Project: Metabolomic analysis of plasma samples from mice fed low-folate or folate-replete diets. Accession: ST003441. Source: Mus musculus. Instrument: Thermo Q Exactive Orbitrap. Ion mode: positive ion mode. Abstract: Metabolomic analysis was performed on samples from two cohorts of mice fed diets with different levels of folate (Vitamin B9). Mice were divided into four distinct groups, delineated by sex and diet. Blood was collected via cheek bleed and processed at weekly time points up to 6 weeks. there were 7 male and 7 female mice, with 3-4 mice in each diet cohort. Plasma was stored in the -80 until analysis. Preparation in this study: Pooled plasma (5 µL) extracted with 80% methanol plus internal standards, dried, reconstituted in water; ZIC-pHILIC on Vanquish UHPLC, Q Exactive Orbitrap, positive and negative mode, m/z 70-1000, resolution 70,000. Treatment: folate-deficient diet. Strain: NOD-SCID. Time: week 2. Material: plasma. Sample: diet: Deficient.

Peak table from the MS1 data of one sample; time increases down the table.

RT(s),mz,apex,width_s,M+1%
362,204.202,5.8e5,9,-
362,132.095,4.8e5,10,-
362,772.583,3.1e5,59,-
362,837.615,2.7e5,63,-
362,102.091,2.6e5,22,-
362,621.814,1.8e5,19,-
362,92.083,1.3e5,22,-
362,127.073,9.2e4,7,-
363,84.044,5.8e5,14,-
363,874.118,4.7e5,18,85
363,145.985,3.7e5,29,-
363,236.073,1.5e5,80,-
363,89.618,1.4e5,16,-
363,87.063,1.2e5,25,-
364,829.418,5.9e5,30,-
364,131.107,5.4e5,19,-
364,733.555,1.8e5,37,-
364,84.395,1.8e5,35,-
364,137.027,1.7e5,18,-
364,628.537,1.5e5,39,-
364,796.581,1.4e5,31,-
364,204.144,1.3e5,7,-
364,171.138,1.1e5,8,-
364,193.095,9.5e4,6,-
365,790.620,4.0e5,62,-
365,811.665,2.6e5,32,-
365,106.086,1.8e5,16,-
365,138.122,1.8e5,9,-
365,99.055,1.0e5,10,-
367,118.052,7.1e5,6,-
367,873.784,5.6e5,13,61
367,309.042,2.8e5,22,-
367,142.086,2.7e5,19,-
367,118.098,2.1e5,11,-
367,74.087,2.0e5,15,-
367,349.160,1.2e5,12,-
368,168.077,8.1e5,18,-
368,118.080,7.0e5,11,-
368,138.116,6.8e5,16,-
368,193.155,4.0e5,13,-
368,763.593,3.5e5,44,-
368,400.182,2.5e5,14,-
368,86.118,2.4e5,15,-
368,84.620,2.3e5,37,-
368,186.160,1.7e5,18,-
368,89.618,1.6e5,7,-
368,87.062,1.5e5,5,-
368,92.732,1.1e5,12,-
368,96.864,8.6e4,6,-
369,747.270,6.3e5,19,60
369,537.169,5.0e5,11,-
369,84.396,3.5e5,21,-
369,177.088,3.2e5,14,-
369,321.202,3.1e5,9,-
369,157.083,2.2e5,54,-
369,118.076,2.1e5,8,-
369,773.586,2.1e5,39,-
369,158.081,1.9e5,26,-
369,150.121,1.9e5,70,-
369,313.052,1.7e5,9,-
369,147.984,1.2e5,9,-
369,87.286,8.9e4,35,-
370,118.092,7.1e5,14,-
370,156.077,4.2e5,16,-
370,133.099,4.1e5,15,-
370,91.107,3.0e5,18,-
370,118.071,2.4e5,11,-
370,87.175,2.1e5,12,-
370,270.085,1.8e5,19,-
370,205.121,1.4e5,9,-
371,235.165,1.3e6,12,-
371,138.043,1.2e6,18,-
371,159.028,6.0e5,12,-
371,502.158,5.2e5,16,-
371,132.097,4.3e5,9,-
371,621.313,3.4e5,12,-
371,800.615,2.7e5,63,-
371,135.144,2.2e5,21,-
371,221.035,2.0e5,12,-
371,785.648,1.6e5,8,-
372,137.040,6.0e5,14,-
372,332.096,4.6e5,19,-
372,199.091,4.0e5,15,-
372,110.071,3.8e5,7,-
372,575.124,3.6e5,13,-
372,137.088,3.5e5,12,-
372,219.097,2.0e5,8,-
372,115.075,1.9e5,40,-
372,139.053,1.6e5,11,-
374,754.285,1.7e5,18,-
374,140.118,1.3e5,36,-
375,137.052,4.6e5,7,-
375,137.004,3.1e5,19,-
375,148.060,2.9e5,11,-
375,119.035,2.7e5,19,-
375,614.180,2.2e5,22,-
375,232.129,1.7e5,9,-
375,123.040,1.3e5,11,-
376,212.084,5.3e5,29,-
376,308.047,5.1e5,20,-
